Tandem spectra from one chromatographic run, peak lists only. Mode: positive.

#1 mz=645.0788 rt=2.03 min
M/Z | Abund
195.169 | 0.33
375.720 | 0.48
383.856 | 0.29
415.971 | 0.58
518.858 | 0.26
528.805 | 0.24
601.886 | 0.36
602.196 | 0.25
631.464 | 0.18
645.082 | 1.00

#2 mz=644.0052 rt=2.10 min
M/Z | Abund
254.890 | 0.28
258.021 | 0.20
293.997 | 0.15
329.956 | 0.19
354.047 | 0.26
356.734 | 0.21
360.895 | 0.25
371.972 | 0.17
373.882 | 0.22
380.838 | 0.15
393.033 | 0.30
395.939 | 0.26
433.020 | 0.21
456.014 | 0.20
538.075 | 0.18
538.967 | 0.17
539.959 | 0.18
545.028 | 0.22
561.936 | 0.35
592.524 | 0.17
601.974 | 0.55
602.046 | 1.00
603.040 | 0.18
619.879 | 0.24
639.899 | 0.24
639.947 | 0.17
640.938 | 0.19
641.628 | 0.25

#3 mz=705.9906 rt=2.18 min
M/Z | Abund
125.984 | 0.18
134.922 | 0.11
379.926 | 0.10
393.980 | 0.14
395.981 | 0.15
456.001 | 0.10
462.989 | 0.15
467.941 | 0.17
539.982 | 0.13
555.949 | 0.13
579.747 | 0.11
581.994 | 0.26
583.987 | 0.07
597.498 | 0.12
601.908 | 0.10
602.018 | 0.71
621.974 | 0.16
622.031 | 0.12
639.971 | 0.13
644.010 | 1.00
644.449 | 0.09
644.935 | 0.13
659.977 | 0.15
666.007 | 0.17
676.812 | 0.19
684.981 | 0.08
685.990 | 0.10

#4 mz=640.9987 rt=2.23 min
M/Z | Abund
107.968 | 0.13
165.143 | 0.05
245.077 | 0.08
437.974 | 0.07
501.738 | 0.10
518.007 | 0.05
518.215 | 0.05
520.980 | 0.05
521.295 | 0.10
542.011 | 0.07
543.807 | 0.04
561.990 | 0.04
574.155 | 0.06
582.021 | 0.19
602.024 | 1.00
603.031 | 0.14
603.394 | 0.05
604.037 | 0.05
605.032 | 0.07
619.974 | 0.04
622.034 | 0.06
640.997 | 0.31

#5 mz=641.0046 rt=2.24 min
M/Z | Abund
276.893 | 0.10
294.744 | 0.09
344.892 | 0.12
391.984 | 0.15
404.934 | 0.12
410.912 | 0.07
424.012 | 0.12
471.194 | 0.10
495.844 | 0.16
519.048 | 0.09
519.977 | 0.14
531.086 | 0.09
541.955 | 0.12
542.002 | 0.08
557.985 | 0.14
564.012 | 0.09
581.982 | 0.08
582.032 | 0.28
601.957 | 0.11
602.020 | 1.00
602.956 | 0.12
603.033 | 0.36
604.024 | 0.07
619.994 | 0.13
622.263 | 0.09
625.093 | 0.12
637.961 | 0.15
641.013 | 0.14

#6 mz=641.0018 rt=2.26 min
M/Z | Abund
99.996 | 0.14
105.981 | 0.23
204.991 | 0.21
438.816 | 0.14
453.860 | 0.18
455.948 | 0.18
455.995 | 0.24
531.046 | 0.17
531.566 | 0.15
538.038 | 0.19
540.048 | 0.19
546.070 | 0.14
561.927 | 0.13
561.973 | 0.18
562.039 | 0.15
581.927 | 0.23
582.052 | 0.13
584.027 | 0.16
601.696 | 0.15
601.884 | 0.31
602.029 | 1.00
602.076 | 0.57
602.129 | 0.21
602.979 | 0.26
603.029 | 0.13
603.069 | 0.14
607.198 | 0.16
620.940 | 0.24

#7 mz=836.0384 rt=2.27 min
M/Z | Abund
138.049 | 0.09
144.006 | 0.12
156.984 | 0.13
197.025 | 0.17
215.011 | 0.44
215.044 | 1.00
215.975 | 0.11
216.045 | 0.30
216.968 | 0.12
216.999 | 0.14
217.056 | 0.12
314.877 | 0.10
350.874 | 0.06
563.063 | 0.15
567.798 | 0.10
583.789 | 0.08
596.927 | 0.08
601.911 | 0.13
603.101 | 0.10
626.538 | 0.07
643.880 | 0.18
644.002 | 0.15
644.063 | 0.06
659.949 | 0.08
684.634 | 0.14
698.932 | 0.08
706.008 | 0.05
738.926 | 0.06

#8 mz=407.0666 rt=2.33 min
M/Z | Abund
160.961 | 0.07
215.026 | 1.00
215.994 | 0.06
216.034 | 0.20
217.034 | 0.11
301.906 | 0.07

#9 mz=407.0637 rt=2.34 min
M/Z | Abund
113.959 | 0.10
123.955 | 0.14
146.007 | 0.10
148.984 | 0.11
182.983 | 0.09
215.025 | 1.00
216.032 | 0.22
217.017 | 0.16
218.023 | 0.07
221.185 | 0.04
227.896 | 0.06
231.002 | 0.15
237.106 | 0.04
279.228 | 0.05
280.937 | 0.14
339.188 | 0.10
341.211 | 0.08

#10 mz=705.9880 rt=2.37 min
M/Z | Abund
172.053 | 0.09
218.013 | 0.09
302.815 | 0.11
366.824 | 0.09
380.964 | 0.12
433.942 | 0.10
517.984 | 0.11
518.018 | 0.15
519.002 | 0.09
522.980 | 0.15
538.024 | 0.10
540.020 | 0.18
568.797 | 0.08
582.015 | 0.11
585.005 | 0.10
587.715 | 0.11
601.955 | 0.10
602.022 | 0.86
603.144 | 0.10
622.023 | 0.27
643.924 | 0.09
644.013 | 1.00
644.085 | 0.11
645.013 | 0.10
646.022 | 0.18
659.989 | 0.09
685.978 | 0.10
705.985 | 0.85

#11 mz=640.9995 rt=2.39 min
M/Z | Abund
331.989 | 0.07
380.086 | 0.12
413.953 | 0.09
477.986 | 0.09
504.927 | 0.09
519.861 | 0.10
523.195 | 0.08
531.084 | 0.13
540.023 | 0.26
541.015 | 0.07
559.988 | 0.14
560.901 | 0.12
561.761 | 0.08
562.014 | 0.11
562.046 | 0.12
570.024 | 0.14
582.988 | 0.07
595.227 | 0.07
601.924 | 0.32
602.020 | 1.00
602.289 | 0.13
602.977 | 0.18
603.054 | 0.21
604.026 | 0.15
619.975 | 0.11
622.043 | 0.24
637.971 | 0.09
640.992 | 0.30

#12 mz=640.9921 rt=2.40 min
M/Z | Abund
226.980 | 0.06
229.939 | 0.09
337.981 | 0.08
354.932 | 0.05
380.917 | 0.06
518.029 | 0.06
518.055 | 0.08
518.087 | 0.09
538.015 | 0.07
539.912 | 0.05
540.045 | 0.06
581.893 | 0.06
582.012 | 0.07
582.066 | 0.06
583.028 | 0.05
600.979 | 0.05
601.923 | 0.05
602.027 | 1.00
602.099 | 0.15
603.028 | 0.15
603.079 | 0.11
603.964 | 0.08
619.837 | 0.05
630.935 | 0.05
637.900 | 0.07
638.293 | 0.09
640.997 | 0.23

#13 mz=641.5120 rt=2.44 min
M/Z | Abund
167.999 | 0.11
186.971 | 0.10
268.935 | 0.08
280.998 | 0.10
289.942 | 0.07
362.816 | 0.10
393.982 | 0.07
394.966 | 0.09
395.976 | 0.06
415.957 | 0.06
517.964 | 0.09
518.015 | 0.11
518.111 | 0.08
526.894 | 0.08
529.239 | 0.12
538.048 | 0.06
539.952 | 0.07
543.048 | 0.07
561.984 | 0.10
582.006 | 0.17
597.915 | 0.07
602.013 | 1.00
603.017 | 0.22
603.059 | 0.16
603.102 | 0.07
603.966 | 0.06
619.956 | 0.10
620.934 | 0.07

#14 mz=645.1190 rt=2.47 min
M/Z | Abund
344.896 | 0.39
445.373 | 0.26
472.793 | 0.76
489.273 | 0.39
579.141 | 0.66
582.134 | 0.23
589.152 | 0.31
602.013 | 0.47
602.095 | 1.00
633.925 | 0.29

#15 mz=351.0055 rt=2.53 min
M/Z | Abund
135.115 | 0.11
193.069 | 0.17
214.015 | 0.13
268.844 | 0.13
307.139 | 0.05
317.045 | 0.10
349.183 | 1.00

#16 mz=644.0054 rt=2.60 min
M/Z | Abund
161.944 | 0.14
186.977 | 0.13
248.976 | 0.12
280.102 | 0.18
289.950 | 0.25
323.123 | 0.11
334.929 | 0.12
375.004 | 0.18
391.928 | 0.17
396.072 | 0.14
473.138 | 0.18
477.009 | 0.10
496.969 | 0.16
509.883 | 0.12
517.971 | 0.13
542.978 | 0.11
549.214 | 0.11
553.102 | 0.13
581.866 | 0.11
581.999 | 0.18
602.016 | 0.66
602.070 | 0.26
603.008 | 0.10
613.014 | 0.12
637.969 | 0.35
639.947 | 0.11
640.031 | 0.14
643.999 | 1.00

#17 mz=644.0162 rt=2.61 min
M/Z | Abund
197.024 | 0.08
212.939 | 0.12
234.930 | 0.09
285.902 | 0.08
330.147 | 0.07
352.033 | 0.11
358.967 | 0.07
382.193 | 0.08
393.961 | 0.09
394.014 | 0.08
415.968 | 0.09
419.985 | 0.12
435.975 | 0.09
517.995 | 0.16
519.000 | 0.10
521.006 | 0.11
522.905 | 0.10
554.895 | 0.10
571.041 | 0.09
582.019 | 0.09
582.067 | 0.08
583.093 | 0.08
601.883 | 0.07
602.021 | 0.67
603.022 | 0.26
620.975 | 0.08
639.979 | 0.09
644.010 | 1.00

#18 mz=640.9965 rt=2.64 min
M/Z | Abund
268.189 | 0.10
278.889 | 0.14
314.186 | 0.17
353.943 | 0.12
388.876 | 0.13
403.165 | 0.15
455.999 | 0.11
517.919 | 0.11
518.029 | 0.15
540.009 | 0.09
540.994 | 0.14
553.194 | 0.17
561.978 | 0.15
573.121 | 0.07
582.009 | 0.11
602.037 | 1.00
602.099 | 0.19
602.326 | 0.13
603.031 | 0.11
604.046 | 0.12
619.106 | 0.06
621.919 | 0.14
622.035 | 0.28
631.005 | 0.15

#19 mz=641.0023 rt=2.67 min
M/Z | Abund
283.102 | 0.05
290.991 | 0.10
316.949 | 0.07
366.945 | 0.05
392.971 | 0.06
414.966 | 0.04
434.891 | 0.06
480.005 | 0.07
508.200 | 0.05
512.942 | 0.05
538.067 | 0.08
538.985 | 0.05
540.019 | 0.17
549.147 | 0.07
601.864 | 0.05
601.905 | 0.08
602.019 | 1.00
602.092 | 0.10
603.039 | 0.12
606.734 | 0.04
607.093 | 0.08
623.048 | 0.06
637.903 | 0.06
637.976 | 0.08

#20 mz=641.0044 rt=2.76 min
M/Z | Abund
140.898 | 0.07
225.961 | 0.07
291.130 | 0.06
340.202 | 0.08
349.004 | 0.11
393.978 | 0.05
434.692 | 0.07
519.029 | 0.05
540.002 | 0.11
582.013 | 0.21
601.896 | 0.07
601.944 | 0.07
602.024 | 1.00
602.153 | 0.08
603.017 | 0.15
603.078 | 0.07
604.020 | 0.14
605.040 | 0.06
638.814 | 0.08

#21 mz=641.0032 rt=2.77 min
M/Z | Abund
274.131 | 0.05
319.995 | 0.07
353.035 | 0.05
477.996 | 0.04
518.012 | 0.05
518.045 | 0.06
518.612 | 0.04
563.016 | 0.05
573.211 | 0.07
578.431 | 0.09
582.003 | 0.13
584.001 | 0.05
600.065 | 0.06
602.026 | 1.00
602.104 | 0.10
602.236 | 0.06
603.019 | 0.27
605.066 | 0.06
640.999 | 0.20

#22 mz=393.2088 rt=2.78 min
M/Z | Abund
106.907 | 0.12
120.976 | 0.09
122.073 | 0.08
166.979 | 0.08
188.016 | 0.08
206.038 | 0.13
263.140 | 0.05
274.833 | 0.06
276.807 | 0.09
276.933 | 0.07
313.933 | 0.08
353.944 | 0.05
353.963 | 0.04
393.206 | 1.00

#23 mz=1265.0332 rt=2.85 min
M/Z | Abund
192.233 | 0.16
267.152 | 0.07
426.908 | 0.11
457.703 | 0.08
459.134 | 0.06
581.629 | 0.05
628.773 | 0.07
643.903 | 0.16
643.994 | 1.00
645.027 | 0.07
645.999 | 0.05
738.560 | 0.06
784.724 | 0.17
805.377 | 0.09
893.561 | 0.05
970.795 | 0.05
1169.886 | 0.11
1215.031 | 0.09

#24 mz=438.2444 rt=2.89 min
M/Z | Abund
149.022 | 0.73
157.012 | 0.73
165.039 | 0.56
188.063 | 0.87
191.021 | 0.77
194.906 | 0.85
229.167 | 1.00
255.070 | 0.72
270.255 | 0.90
337.220 | 0.38

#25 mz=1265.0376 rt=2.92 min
M/Z | Abund
585.776 | 0.07
591.868 | 0.10
606.638 | 0.04
613.260 | 0.11
628.890 | 0.08
643.120 | 0.07
644.008 | 1.00
644.988 | 0.12
645.030 | 0.18
645.790 | 0.07
661.075 | 0.07
662.732 | 0.10
698.909 | 0.09
731.994 | 0.16
829.065 | 0.12
904.662 | 0.06
928.708 | 0.05
931.406 | 0.09
942.191 | 0.06
953.504 | 0.08
1092.488 | 0.06
1140.807 | 0.05

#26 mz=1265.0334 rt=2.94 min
M/Z | Abund
285.934 | 0.05
538.886 | 0.07
596.733 | 0.05
602.969 | 0.07
603.683 | 0.08
611.391 | 0.11
617.885 | 0.09
626.812 | 0.08
643.718 | 0.05
644.013 | 1.00
644.114 | 0.09
645.032 | 0.19
672.792 | 0.10
748.792 | 0.06
836.712 | 0.08
864.566 | 0.10
867.136 | 0.07
988.868 | 0.08
1013.428 | 0.05
1020.117 | 0.10
1027.822 | 0.06
1037.574 | 0.07
1042.504 | 0.06
1137.654 | 0.07

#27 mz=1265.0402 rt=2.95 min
M/Z | Abund
377.226 | 0.08
429.775 | 0.05
562.777 | 0.06
606.040 | 0.11
622.032 | 0.08
643.848 | 0.06
644.013 | 1.00
645.018 | 0.30
648.850 | 0.05
705.952 | 0.11
789.965 | 0.04
790.336 | 0.13
804.699 | 0.04
810.000 | 0.05
812.580 | 0.10
850.243 | 0.05
892.731 | 0.12
918.983 | 0.08
1025.736 | 0.04
1145.564 | 0.05
1256.768 | 0.09

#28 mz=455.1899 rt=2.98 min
M/Z | Abund
154.934 | 0.08
191.945 | 0.10
214.914 | 0.10
239.089 | 1.00
240.100 | 0.13
278.929 | 0.08
285.925 | 0.07
337.023 | 0.07
341.232 | 0.07

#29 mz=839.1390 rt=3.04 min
M/Z | Abund
115.009 | 0.12
184.988 | 0.07
218.117 | 1.00
219.114 | 0.24
332.905 | 0.11
342.233 | 0.06
389.989 | 0.09
393.862 | 0.10
432.025 | 0.05
461.868 | 0.08
476.816 | 0.06
489.059 | 0.05
503.884 | 0.06
534.672 | 0.07
580.181 | 0.05
602.002 | 0.08
621.640 | 0.07
621.995 | 0.17
637.646 | 0.08
644.003 | 0.05
659.957 | 0.09
691.812 | 0.06
698.931 | 0.09
703.757 | 0.06
742.589 | 0.06
762.728 | 0.06
768.780 | 0.10
836.170 | 0.05

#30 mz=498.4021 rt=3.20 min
M/Z | Abund
100.107 | 0.05
128.068 | 0.05
182.155 | 0.09
209.167 | 0.21
210.152 | 0.31
226.198 | 0.05
227.176 | 0.04
228.161 | 0.05
326.280 | 0.11
335.248 | 0.04
336.229 | 0.14
435.333 | 0.37
436.341 | 0.09
453.344 | 1.00
454.351 | 0.22

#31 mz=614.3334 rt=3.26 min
M/Z | Abund
196.811 | 0.39
246.157 | 0.87
344.931 | 0.67
347.237 | 0.56
351.113 | 1.00
358.999 | 0.24
368.440 | 0.28
388.158 | 0.55
399.321 | 0.55
410.136 | 0.57
437.064 | 0.39
450.193 | 0.57
464.870 | 0.91
497.911 | 0.47
557.875 | 0.69
557.937 | 0.30
571.949 | 0.44

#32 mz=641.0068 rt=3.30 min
M/Z | Abund
191.957 | 0.07
225.047 | 0.09
229.158 | 0.10
306.788 | 0.12
309.257 | 0.08
315.177 | 0.08
371.179 | 0.12
395.976 | 0.08
424.947 | 0.07
436.923 | 0.08
438.930 | 0.13
468.179 | 0.07
490.807 | 0.08
518.019 | 0.11
521.198 | 0.09
540.077 | 0.07
557.946 | 0.09
562.000 | 0.08
574.864 | 0.07
581.960 | 0.13
585.051 | 0.09
593.289 | 0.09
601.913 | 0.32
602.027 | 1.00
603.014 | 0.11
620.027 | 0.12
622.026 | 0.13
625.912 | 0.10

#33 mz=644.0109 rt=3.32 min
M/Z | Abund
190.969 | 0.07
228.922 | 0.10
268.989 | 0.08
283.901 | 0.14
289.869 | 0.11
308.992 | 0.08
389.103 | 0.09
393.970 | 0.12
418.957 | 0.07
455.993 | 0.12
456.434 | 0.11
517.959 | 0.14
518.016 | 0.08
521.995 | 0.11
540.006 | 0.15
542.009 | 0.12
561.873 | 0.08
582.011 | 0.10
582.030 | 0.11
602.020 | 0.91
603.013 | 0.18
603.056 | 0.13
617.980 | 0.09
619.966 | 0.09
623.956 | 0.08
637.961 | 0.08
639.956 | 0.22
644.010 | 1.00

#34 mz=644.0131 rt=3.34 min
M/Z | Abund
229.990 | 0.10
250.982 | 0.13
272.913 | 0.13
280.906 | 0.09
290.953 | 0.09
310.936 | 0.12
333.098 | 0.09
353.948 | 0.09
394.782 | 0.09
429.864 | 0.09
441.729 | 0.10
493.929 | 0.09
517.930 | 0.08
518.008 | 0.14
520.016 | 0.10
539.974 | 0.11
562.003 | 0.15
582.027 | 0.27
597.958 | 0.09
602.023 | 0.57
603.036 | 0.22
603.116 | 0.14
604.023 | 0.17
621.856 | 0.10
622.039 | 0.09
639.976 | 0.09
640.993 | 0.10
644.012 | 1.00

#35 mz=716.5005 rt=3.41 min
M/Z | Abund
161.040 | 0.15
284.921 | 0.12
319.986 | 0.12
334.889 | 0.15
351.184 | 0.09
393.856 | 0.10
433.961 | 0.08
443.918 | 0.12
508.986 | 0.13
511.128 | 0.08
539.144 | 0.11
566.754 | 0.12
581.779 | 0.11
602.016 | 1.00
604.012 | 0.20
612.554 | 0.15
613.367 | 0.09
620.809 | 0.08
622.039 | 0.12
640.987 | 0.37
643.993 | 0.10
657.946 | 0.10
659.972 | 0.14
684.005 | 0.11
697.981 | 0.18
700.992 | 0.12
714.394 | 0.11
714.477 | 0.15

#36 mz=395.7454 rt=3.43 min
M/Z | Abund
219.097 | 0.50
274.946 | 0.53
276.908 | 0.44
280.943 | 0.32
306.975 | 0.79
333.250 | 0.45
351.003 | 1.00
353.037 | 0.52
394.040 | 0.28

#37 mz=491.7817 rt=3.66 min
M/Z | Abund
101.950 | 0.23
133.086 | 1.00
144.080 | 0.66
155.098 | 0.67
172.993 | 0.23
176.097 | 0.35
177.115 | 0.46
178.109 | 0.47
199.095 | 0.28
221.131 | 0.20
222.133 | 0.20
251.078 | 0.25
261.122 | 0.28
283.170 | 0.21
287.144 | 0.30
357.888 | 0.20
363.899 | 0.19
365.128 | 0.30
398.828 | 0.20
419.242 | 0.27
424.723 | 0.21
434.010 | 0.29
440.754 | 0.20
445.114 | 0.20
451.233 | 0.32
487.141 | 0.27

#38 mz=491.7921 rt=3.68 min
M/Z | Abund
133.083 | 0.39
177.111 | 1.00
196.081 | 0.39
221.144 | 0.62
222.129 | 0.28
250.972 | 0.28
271.082 | 0.37
284.965 | 0.41
305.165 | 0.18
325.163 | 0.34
337.188 | 0.45
339.226 | 0.28
344.967 | 0.26
371.972 | 0.15
389.075 | 0.23
419.165 | 0.23
419.223 | 0.35
465.098 | 0.26
469.766 | 0.23
481.254 | 0.29
489.346 | 0.32

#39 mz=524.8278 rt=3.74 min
M/Z | Abund
111.074 | 0.29
133.088 | 1.00
155.065 | 0.24
155.101 | 0.18
175.097 | 0.16
266.063 | 0.13
273.977 | 0.05
284.993 | 0.12
350.175 | 0.13
373.114 | 0.12
374.966 | 0.07
380.854 | 0.08
393.178 | 0.12
444.242 | 0.10
481.260 | 0.11

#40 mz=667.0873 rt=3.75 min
M/Z | Abund
540.009 | 0.10
621.958 | 0.06
622.032 | 1.00
623.036 | 0.10

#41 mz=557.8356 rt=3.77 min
M/Z | Abund
133.088 | 0.99
144.077 | 0.84
155.084 | 0.25
166.098 | 0.31
177.092 | 0.51
177.119 | 1.00
178.115 | 0.24
188.096 | 0.71
199.096 | 0.28
206.954 | 0.43
221.120 | 0.32
221.141 | 0.57
232.115 | 0.34
255.162 | 0.43
273.966 | 0.25
283.174 | 0.25
283.194 | 0.24
320.016 | 0.32
403.459 | 0.32
403.956 | 0.25
419.246 | 0.35
439.013 | 0.26
463.262 | 0.25
464.220 | 0.23
488.661 | 0.27
556.320 | 0.25

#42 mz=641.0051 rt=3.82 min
M/Z | Abund
300.993 | 0.14
309.998 | 0.14
343.023 | 0.08
456.003 | 0.11
470.943 | 0.11
472.021 | 0.17
488.884 | 0.13
488.967 | 0.09
492.999 | 0.09
493.243 | 0.08
498.984 | 0.13
526.747 | 0.11
537.972 | 0.05
540.004 | 0.08
541.986 | 0.06
542.020 | 0.07
551.055 | 0.12
557.003 | 0.07
575.064 | 0.06
582.019 | 0.24
600.751 | 0.06
601.931 | 0.15
602.035 | 1.00
603.024 | 0.10
609.185 | 0.05
622.052 | 0.08
637.975 | 0.07
641.009 | 0.30

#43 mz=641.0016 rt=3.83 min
M/Z | Abund
166.017 | 0.09
191.955 | 0.10
291.920 | 0.10
329.017 | 0.10
330.941 | 0.08
348.150 | 0.07
348.842 | 0.07
360.024 | 0.07
373.151 | 0.07
393.963 | 0.09
416.966 | 0.08
438.730 | 0.08
441.103 | 0.09
475.504 | 0.08
508.970 | 0.10
520.032 | 0.11
522.973 | 0.12
523.181 | 0.10
536.078 | 0.10
539.014 | 0.11
598.296 | 0.08
601.945 | 0.14
602.031 | 1.00
602.956 | 0.07
603.032 | 0.13
610.301 | 0.07
614.441 | 0.08
621.030 | 0.08

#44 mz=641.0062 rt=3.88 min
M/Z | Abund
120.053 | 0.20
177.091 | 0.25
196.846 | 0.15
238.931 | 0.18
280.991 | 0.38
311.011 | 0.16
328.962 | 0.18
349.054 | 0.17
397.905 | 0.17
405.354 | 0.21
414.987 | 0.21
422.377 | 0.23
476.768 | 0.15
518.658 | 0.20
540.030 | 0.16
540.974 | 0.18
549.051 | 0.15
572.198 | 0.16
581.985 | 0.15
601.802 | 0.20
601.892 | 0.49
601.948 | 0.58
602.004 | 1.00
602.227 | 0.29
602.945 | 0.19
604.023 | 0.17
621.988 | 0.14

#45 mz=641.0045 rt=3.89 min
M/Z | Abund
111.072 | 0.12
133.080 | 0.20
134.086 | 0.10
177.116 | 0.18
189.957 | 0.14
199.121 | 0.14
221.143 | 0.22
222.142 | 0.14
265.162 | 0.21
283.173 | 0.09
291.974 | 0.14
295.695 | 0.11
298.970 | 0.11
303.014 | 0.11
333.974 | 0.12
349.993 | 0.14
353.211 | 0.11
415.215 | 0.15
492.759 | 0.09
540.014 | 0.28
563.025 | 0.11
581.898 | 0.10
602.025 | 1.00
602.979 | 0.12
603.015 | 0.25
603.054 | 0.28
604.027 | 0.29
634.900 | 0.11

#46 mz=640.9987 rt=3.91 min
M/Z | Abund
113.061 | 0.12
124.080 | 0.22
133.078 | 0.15
133.092 | 0.20
144.071 | 0.19
145.080 | 0.25
177.117 | 0.14
273.694 | 0.15
304.130 | 0.10
382.843 | 0.12
384.847 | 0.10
411.055 | 0.19
413.967 | 0.19
455.978 | 0.10
479.962 | 0.13
497.020 | 0.15
521.844 | 0.12
538.979 | 0.18
541.974 | 0.11
562.932 | 0.13
572.697 | 0.10
595.369 | 0.11
601.962 | 0.28
602.010 | 1.00
602.058 | 0.50
603.035 | 0.16
626.879 | 0.10
641.007 | 0.41

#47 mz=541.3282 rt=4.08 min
M/Z | Abund
113.060 | 0.18
124.078 | 0.23
133.084 | 1.00
144.086 | 0.24
166.099 | 0.21
177.115 | 0.23
207.032 | 0.18
219.124 | 0.29
221.139 | 0.44
223.063 | 0.16
263.139 | 0.14
269.031 | 0.16
284.176 | 0.17
287.140 | 0.18
318.828 | 0.13
341.242 | 0.17
351.215 | 0.15
359.780 | 0.18
388.913 | 0.13
391.193 | 0.13
440.248 | 0.18
440.802 | 0.12
445.809 | 0.15
447.909 | 0.15
480.246 | 0.13
537.266 | 0.16
539.028 | 0.14

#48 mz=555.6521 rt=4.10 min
M/Z | Abund
102.070 | 0.24
130.088 | 0.15
131.073 | 0.14
133.088 | 1.00
146.094 | 0.17
175.094 | 0.14
177.115 | 0.62
188.098 | 0.18
210.115 | 0.10
210.980 | 0.11
219.132 | 0.21
223.070 | 0.14
232.129 | 0.14
254.145 | 0.36
262.126 | 0.15
283.172 | 0.16
337.026 | 0.11
347.168 | 0.10
353.216 | 0.22
412.480 | 0.10
465.996 | 0.14
471.202 | 0.09
480.250 | 0.14
481.276 | 0.14
485.269 | 0.20
507.276 | 0.12
514.895 | 0.13
551.303 | 0.16

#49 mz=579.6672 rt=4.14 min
M/Z | Abund
115.074 | 0.16
121.063 | 0.14
133.084 | 1.00
133.119 | 0.14
134.096 | 0.18
144.075 | 0.11
155.100 | 0.14
161.115 | 0.11
164.105 | 0.19
168.103 | 0.21
177.071 | 0.15
177.115 | 0.55
221.134 | 0.10
243.110 | 0.08
287.150 | 0.08
291.210 | 0.08
303.129 | 0.13
333.196 | 0.09
337.111 | 0.10
338.941 | 0.07
371.229 | 0.12
437.246 | 0.10
438.236 | 0.12
438.743 | 0.10
480.213 | 0.08
482.927 | 0.11
495.925 | 0.08
552.301 | 0.09

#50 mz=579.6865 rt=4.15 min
M/Z | Abund
102.063 | 0.11
127.039 | 0.13
131.068 | 0.22
133.086 | 1.00
146.104 | 0.12
176.956 | 0.11
177.092 | 0.13
177.116 | 0.25
179.128 | 0.12
190.982 | 0.10
210.117 | 0.20
218.103 | 0.11
219.125 | 0.12
233.124 | 0.11
239.155 | 0.36
287.123 | 0.11
294.838 | 0.15
305.160 | 0.16
309.200 | 0.10
310.145 | 0.14
381.812 | 0.12
385.023 | 0.16
396.981 | 0.13
428.763 | 0.12
457.259 | 0.24
478.230 | 0.14
481.060 | 0.12
500.005 | 0.11

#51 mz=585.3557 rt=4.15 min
M/Z | Abund
124.086 | 0.43
133.088 | 1.00
143.070 | 0.18
177.114 | 0.88
188.096 | 0.23
199.133 | 0.16
221.126 | 0.13
243.009 | 0.12
284.171 | 0.13
293.101 | 0.17
305.162 | 0.11
309.166 | 0.12
332.996 | 0.15
349.185 | 0.14
353.222 | 0.11
394.884 | 0.12
402.705 | 0.21
444.151 | 0.15
450.657 | 0.16
458.676 | 0.14
459.299 | 0.11
460.981 | 0.12
471.184 | 0.12
498.035 | 0.12
548.351 | 0.11
557.950 | 0.12
558.016 | 0.52
559.012 | 0.31

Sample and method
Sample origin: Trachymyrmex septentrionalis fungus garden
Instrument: maXis
Preparation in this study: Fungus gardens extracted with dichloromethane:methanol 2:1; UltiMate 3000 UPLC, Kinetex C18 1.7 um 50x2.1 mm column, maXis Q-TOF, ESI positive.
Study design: Fungus garden extracts from Trachymyrmex septentrionalis ant colonies were profiled by LC-MS/MS to test an ion identity networking workflow. The design is observational across colonies, with methanol blanks and a standard mix.
Sample: extract: dichloromethane-methanol 2:1; material: fungus garden; method: reverse phase C18, ESI positive, maXis Q-TOF; latitude and longitude as deposited: 34.58 N, 78.45 W
Title: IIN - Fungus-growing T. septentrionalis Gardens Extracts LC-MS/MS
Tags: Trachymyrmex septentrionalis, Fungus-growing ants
